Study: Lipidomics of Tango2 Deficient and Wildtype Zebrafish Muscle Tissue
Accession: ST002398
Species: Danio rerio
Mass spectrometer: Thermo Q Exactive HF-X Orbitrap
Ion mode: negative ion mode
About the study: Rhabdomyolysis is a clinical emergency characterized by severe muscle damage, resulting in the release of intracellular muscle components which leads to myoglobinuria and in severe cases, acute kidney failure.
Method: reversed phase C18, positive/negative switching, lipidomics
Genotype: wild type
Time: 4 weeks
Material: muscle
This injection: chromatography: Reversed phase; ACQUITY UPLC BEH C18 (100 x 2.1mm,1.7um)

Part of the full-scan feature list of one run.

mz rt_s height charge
267.8480 9 1.7e5 -
862.6288 10 9.8e5 -
864.5409 16 4.3e5 -
440.9963 16 1.8e5 -
217.8499 20 2.3e5 -
861.6239 22 2.6e5 -
266.1513 23 2.4e5 -
436.0275 25 2.5e5 -
878.0791 26 1.9e5 -
341.0027 27 1.7e5 -
229.9204 30 1.8e5 -
539.7874 30 1.8e5 -
332.9969 30 1.4e5 -
863.5965 33 3.9e5 -
610.0367 33 1.6e5 -
487.1676 35 1.1e5 -
415.0165 36 2.0e5 -
867.0835 36 2.0e5 -
256.8218 36 1.6e5 -
385.0087 36 1.5e5 -
266.1513 38 2.1e5 -
540.0373 38 1.8e5 -
405.0148 38 1.8e5 -
862.5837 39 7.2e5 -
862.5246 39 3.0e5 -
561.0514 40 1.7e5 -
491.0478 48 1.6e5 -
558.0395 49 1.9e5 -
218.9175 49 1.8e5 -
210.9493 52 1.9e5 -
385.0087 52 1.5e5 -
332.1129 54 1.9e5 -
301.8629 54 1.7e5 -
218.9331 56 3.2e5 -
440.9961 56 2.1e5 -
415.0167 56 1.8e5 -
249.9779 58 2.1e5 -
203.8315 59 1.7e5 -
228.9691 64 2.2e5 -
209.8338 65 5.2e5 -
861.0555 65 3.3e5 -
374.2447 65 2.0e5 -
791.3823 69 1.4e6 -
656.3164 69 1.3e6 -
569.2833 69 1.1e6 -
514.2890 69 9.5e5 -
671.3520 69 7.8e5 -
234.0633 69 7.0e5 -
429.1269 69 6.2e5 -
699.3840 69 5.5e5 -
491.3430 69 4.8e5 -
553.2848 70 1.5e6 -
631.3486 70 1.5e6 -
282.0848 70 1.3e6 -
285.1458 70 1.3e6 -
597.3146 70 1.2e6 -
605.2374 70 1.1e6 -
863.5251 70 1.1e6 -
407.1932 70 1.0e6 -
481.2298 70 1.0e6 -
593.2827 70 9.6e5 -
539.2717 70 9.1e5 -
498.2909 70 8.9e5 -
595.2990 70 8.7e5 -
694.2726 70 8.4e5 -
648.3809 70 8.0e5 -
577.2130 70 7.6e5 -
583.3488 70 7.4e5 -
551.2719 70 6.8e5 -
493.2300 70 6.2e5 -
729.3939 70 5.9e5 -
577.2885 70 5.8e5 -
613.3104 70 5.5e5 -
475.2191 70 5.3e5 -
669.3362 70 5.0e5 -
609.3149 70 4.9e5 -
243.0625 70 4.7e5 -
495.2458 70 4.3e5 -
771.4039 70 4.3e5 -
755.4096 70 4.2e5 -
837.3387 70 3.8e5 -
333.1565 72 1.3e6 -
681.2976 72 1.2e6 -
465.2351 72 1.2e6 -
403.1983 72 1.0e6 -
285.1354 72 9.7e5 -
607.2359 72 8.9e5 -
521.2617 72 8.7e5 -
665.2665 72 7.8e5 -
677.3031 72 7.7e5 -
405.2137 72 7.4e5 -
739.3394 72 7.0e5 -
561.2566 72 6.8e5 -
637.2712 72 6.5e5 -
619.2604 72 6.2e5 -
655.3567 72 6.0e5 -
547.2031 72 5.6e5 -
277.1299 72 5.5e5 -
401.1825 72 5.0e5 -
665.3407 72 4.6e5 -
